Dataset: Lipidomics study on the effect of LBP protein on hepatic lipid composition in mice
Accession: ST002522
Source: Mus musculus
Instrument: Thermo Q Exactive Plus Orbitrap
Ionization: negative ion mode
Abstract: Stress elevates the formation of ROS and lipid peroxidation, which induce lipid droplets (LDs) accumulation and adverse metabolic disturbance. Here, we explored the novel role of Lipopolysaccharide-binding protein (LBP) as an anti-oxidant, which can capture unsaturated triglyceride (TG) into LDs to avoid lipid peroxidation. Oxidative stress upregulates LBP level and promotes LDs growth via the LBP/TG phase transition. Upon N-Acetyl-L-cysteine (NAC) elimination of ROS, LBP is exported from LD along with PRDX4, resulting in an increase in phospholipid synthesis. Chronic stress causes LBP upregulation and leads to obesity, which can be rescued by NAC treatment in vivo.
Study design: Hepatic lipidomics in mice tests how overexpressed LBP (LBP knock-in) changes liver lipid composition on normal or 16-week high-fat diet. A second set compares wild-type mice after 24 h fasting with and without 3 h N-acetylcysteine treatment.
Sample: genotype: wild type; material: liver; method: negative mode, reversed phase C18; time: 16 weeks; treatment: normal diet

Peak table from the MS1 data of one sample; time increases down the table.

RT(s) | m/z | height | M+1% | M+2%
123 | 640.3904 | 1.2e5 | - | -
123 | 641.3744 | 1.1e5 | - | -
123 | 457.3143 | 9.4e4 | - | -
123 | 874.2455 | 9.3e4 | - | -
123 | 314.2395 | 8.3e4 | - | -
123 | 776.2293 | 8.1e4 | - | -
123 | 890.2190 | 7.5e4 | - | -
123 | 269.1741 | 5.7e4 | - | -
123 | 313.2001 | 5.3e4 | - | -
123 | 228.9582 | 5.1e4 | - | -
124 | 652.3410 | 3.4e5 | 41 | -
124 | 686.2560 | 3.2e5 | 32 | 23
124 | 619.3363 | 2.8e5 | - | -
124 | 806.2585 | 2.7e5 | 32 | -
124 | 720.3276 | 2.6e5 | - | -
124 | 760.2628 | 2.3e5 | 36 | -
124 | 685.2497 | 2.1e5 | - | -
124 | 1171.6317 | 1.5e5 | 68 | -
124 | 822.2321 | 1.5e5 | - | -
124 | 528.3058 | 1.4e5 | - | -
124 | 1119.6182 | 1.4e5 | - | -
124 | 782.2981 | 1.2e5 | - | -
124 | 708.2408 | 1.1e5 | - | -
124 | 1025.6304 | 9.9e4 | - | -
124 | 812.2757 | 9.9e4 | - | -
124 | 734.2579 | 8.6e4 | - | -
124 | 416.9249 | 6.3e4 | - | -
124 | 299.1844 | 5.8e4 | - | -
124 | 207.0646 | 4.7e4 | - | -
125 | 1103.6445 | 3.5e5 | 54 | -
125 | 660.2773 | 1.6e5 | - | -
125 | 299.2570 | 1.6e5 | - | -
125 | 654.3072 | 1.3e5 | - | -
125 | 621.3971 | 1.2e5 | - | -
125 | 882.4413 | 9.8e4 | - | -
125 | 421.2958 | 9.4e4 | - | -
125 | 788.3151 | 9.4e4 | - | -
125 | 828.2498 | 9.1e4 | - | -
125 | 750.2386 | 9.0e4 | - | -
125 | 594.3386 | 7.9e4 | - | -
125 | 214.9506 | 6.8e4 | - | -
125 | 293.2102 | 6.1e4 | - | -
125 | 222.0478 | 5.7e4 | - | -
127 | 1061.6734 | 3.3e5 | 60 | 23
127 | 255.2311 | 2.2e5 | - | -
127 | 339.2517 | 1.0e5 | - | -
127 | 1129.6582 | 9.9e4 | - | -
127 | 267.1948 | 9.1e4 | - | -
127 | 213.0133 | 5.2e4 | - | -
128 | 557.3171 | 2.0e5 | - | -
128 | 201.0749 | 1.1e5 | - | -
128 | 377.2701 | 8.7e4 | - | -
128 | 228.9746 | 6.4e4 | - | -
129 | 506.3214 | 3.3e5 | 24 | -
129 | 295.2257 | 2.2e5 | - | -
129 | 638.3638 | 1.8e5 | - | -
129 | 650.3040 | 1.5e5 | - | -
129 | 215.0201 | 1.5e5 | - | -
129 | 1015.5924 | 1.4e5 | - | -
131 | 702.3169 | 2.6e5 | 34 | -
131 | 632.3388 | 2.6e5 | - | -
131 | 564.2883 | 2.0e5 | 32 | -
131 | 536.2360 | 2.0e5 | - | -
131 | 610.3688 | 1.9e5 | 47 | -
131 | 718.2899 | 1.2e5 | - | -
131 | 552.1994 | 1.0e5 | - | -
131 | 794.3896 | 9.5e4 | - | -
131 | 254.9741 | 7.3e4 | - | -
131 | 571.2854 | 7.1e4 | - | -
131 | 550.2417 | 6.4e4 | - | -
131 | 572.2251 | 6.0e4 | - | -
132 | 650.2204 | 1.7e5 | - | -
132 | 556.3143 | 1.6e5 | - | -
132 | 656.2367 | 1.5e5 | - | -
132 | 510.2333 | 1.4e5 | - | -
132 | 764.2869 | 1.3e5 | - | -
132 | 718.2062 | 1.2e5 | - | -
132 | 283.0665 | 8.2e4 | - | -
132 | 618.3055 | 6.1e4 | - | -
132 | 724.2244 | 6.1e4 | - | -
132 | 275.0180 | 4.6e4 | - | -
133 | 582.2329 | 3.1e5 | - | -
133 | 973.6214 | 1.9e5 | 63 | -
133 | 578.2187 | 8.7e4 | - | -
133 | 770.3034 | 8.1e4 | - | -
133 | 712.2704 | 7.8e4 | - | -
133 | 229.9964 | 6.5e4 | - | -
133 | 272.2294 | 6.4e4 | - | -
133 | 341.2673 | 6.4e4 | - | -
133 | 216.0341 | 6.0e4 | - | -
135 | 696.3002 | 1.6e5 | - | -
135 | 699.2397 | 8.7e4 | - | -
135 | 698.2291 | 7.9e4 | - | -
135 | 658.3542 | 7.5e4 | - | -
135 | 683.2786 | 6.2e4 | - | -
135 | 215.0650 | 6.0e4 | - | -
135 | 215.1634 | 4.5e4 | - | -
135 | 379.2660 | 3.9e4 | - | -
136 | 729.2739 | 1.7e5 | - | -
136 | 608.2498 | 1.6e5 | - | -
